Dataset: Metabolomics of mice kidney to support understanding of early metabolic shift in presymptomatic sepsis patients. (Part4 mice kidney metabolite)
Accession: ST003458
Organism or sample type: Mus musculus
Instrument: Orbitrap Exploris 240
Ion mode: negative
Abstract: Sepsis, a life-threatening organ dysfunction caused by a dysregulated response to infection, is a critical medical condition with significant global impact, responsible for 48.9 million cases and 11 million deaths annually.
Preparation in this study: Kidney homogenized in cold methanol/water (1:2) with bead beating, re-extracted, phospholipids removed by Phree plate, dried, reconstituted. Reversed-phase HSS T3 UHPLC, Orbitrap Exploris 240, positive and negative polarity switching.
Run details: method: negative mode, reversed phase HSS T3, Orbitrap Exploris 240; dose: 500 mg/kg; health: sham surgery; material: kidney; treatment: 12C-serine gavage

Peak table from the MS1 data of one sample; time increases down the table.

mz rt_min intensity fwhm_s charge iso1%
237.824 11.94 4.6e4 7 - -
686.752 11.95 6.6e4 3 - -
212.921 11.97 4.7e4 3 - -
356.130 12.05 8.3e4 5 - -
199.900 12.06 5.1e4 54 - -
223.901 12.07 1.2e5 19 - -
212.921 12.09 4.9e4 9 - -
115.903 12.14 4.5e4 72 - -
550.799 12.19 5.0e4 12 - -
606.039 12.21 4.6e4 5 - -
223.901 12.24 1.1e5 9 - -
271.893 12.27 5.2e4 236 - -
312.851 12.27 4.9e4 24 - -
220.896 12.34 4.9e4 35 - -
223.901 12.36 9.8e4 6 - -
464.164 12.40 1.2e5 6 1 29
454.135 12.40 7.6e4 8 - -
474.192 12.41 8.8e4 8 - -
212.882 12.41 4.5e4 44 - -
456.132 12.42 6.0e4 7 - -
380.922 12.42 5.2e4 54 - -
322.888 12.44 5.5e4 5 - -
688.752 12.46 5.6e4 90 - -
678.796 12.47 5.3e4 5 - -
309.857 12.55 4.6e4 134 - -
259.872 12.61 9.4e4 8 - -
227.796 12.61 8.7e4 3 - -
201.859 12.61 7.1e4 8 - -
99.962 12.61 5.5e4 4 - -
350.858 12.62 4.8e4 29 - -
451.808 12.62 4.5e4 49 - -
133.907 12.68 2.1e5 281 - -
462.878 12.69 9.1e4 70 - -
89.941 12.69 5.7e4 16 - -
141.936 12.70 4.6e4 23 - -
172.909 12.79 4.5e4 149 - -
624.754 12.80 5.2e4 11 - -
230.905 12.80 4.7e4 24 - -
550.799 12.82 4.8e4 22 - -
212.921 12.87 5.1e4 55 - -
219.951 12.93 1.3e5 32 - -
223.951 12.94 4.5e4 192 - -
223.901 12.95 1.2e5 47 - -
123.902 12.96 2.3e5 165 - -
414.851 12.96 4.5e4 21 - -
429.266 12.99 6.3e4 6 - -
532.151 13.01 5.6e4 6 - -
477.141 13.02 2.1e5 6 1 27
474.192 13.02 1.9e5 7 1 28
487.170 13.02 1.0e5 6 1 30
490.112 13.02 8.3e4 5 - -
492.108 13.02 7.7e4 6 - -
542.180 13.02 4.9e4 6 - -
766.053 13.03 1.0e5 6 1 37
536.166 13.03 9.8e4 6 - -
458.128 13.04 6.1e4 6 - -
526.137 13.05 7.1e4 7 - -
210.884 13.05 6.2e4 19 - -
312.851 13.05 5.5e4 18 - -
212.921 13.08 5.5e4 3 - -
302.874 13.13 4.7e4 61 - -
462.878 13.14 6.9e4 28 - -
292.869 13.17 4.5e4 18 - -
175.962 13.21 7.3e4 18 - -
223.901 13.22 1.1e5 20 - -
116.921 13.27 4.6e4 7 - -
322.889 13.39 6.0e4 29 - -
604.792 13.49 4.7e4 86 - -
219.951 13.50 1.2e5 40 - -
550.799 13.52 4.7e4 16 - -
573.789 13.53 5.1e4 43 - -
292.883 13.53 4.7e4 31 - -
223.901 13.55 1.1e5 9 - -
622.760 13.59 4.7e4 72 - -
342.854 13.59 4.6e4 138 - -
462.877 13.63 5.5e4 9 - -
263.866 13.63 4.7e4 52 - -
527.808 13.63 4.5e4 111 - -
186.853 13.71 4.6e4 57 - -
195.855 13.72 4.9e4 22 - -
747.691 13.74 4.5e4 73 - -
171.932 13.77 4.7e4 9 - -
212.921 13.81 5.4e4 13 - -
92.920 13.82 4.6e4 28 - -
365.884 13.83 4.9e4 37 - -
102.949 13.90 3.2e5 172 - -
223.901 13.90 1.3e5 16 - -
462.878 14.05 7.0e4 16 - -
175.962 14.08 6.0e4 37 - -
182.902 14.16 4.5e4 24 - -
223.901 14.22 1.3e5 20 - -
604.792 14.25 5.4e4 32 - -
312.836 14.28 1.5e5 15 1 25
171.932 14.28 5.9e4 30 - -
500.784 14.29 4.6e4 105 - -
322.888 14.37 4.7e4 9 - -
263.866 14.39 5.4e4 24 - -
92.920 14.41 4.5e4 27 - -
452.181 14.42 5.8e4 12 - -
297.925 14.43 4.5e4 33 - -
383.189 14.44 3.3e5 9 1 36
410.198 14.44 8.6e4 9 - -
428.187 14.44 7.3e4 8 - -
230.869 14.44 6.1e4 28 - -
498.139 14.44 5.5e4 13 - -
402.163 14.45 1.9e5 11 1 26
464.164 14.45 1.8e5 16 1 27
470.198 14.45 9.0e4 9 - -
475.196 14.45 8.3e4 14 - -
444.106 14.45 8.1e4 16 - -
84.991 14.45 5.2e4 45 - -
355.158 14.45 5.2e4 16 - -
480.180 14.45 5.0e4 14 - -
450.184 14.46 1.3e5 13 - -
473.191 14.46 5.5e4 13 - -
445.239 14.46 4.8e4 14 - -
454.135 14.47 1.3e5 16 - -
456.131 14.47 1.2e5 12 1 25
440.156 14.47 5.8e4 16 - -
474.192 14.49 3.1e5 14 - -
460.213 14.49 1.6e5 14 - -
446.103 14.49 6.8e4 17 - -
487.170 14.49 6.5e4 14 - -
322.889 14.49 4.8e4 15 - -
466.161 14.50 8.1e4 12 - -
712.459 14.50 5.9e4 9 - -
212.921 14.52 5.3e4 27 - -
461.216 14.52 4.6e4 14 - -
688.752 14.53 5.0e4 43 - -
223.902 14.54 1.3e5 20 - -
98.907 14.57 4.5e4 37 - -
198.864 14.60 5.0e4 6 - -
186.934 14.74 4.7e4 27 - -
610.809 14.76 4.7e4 13 - -
372.901 14.81 5.1e4 172 - -
738.767 14.85 4.6e4 28 - -
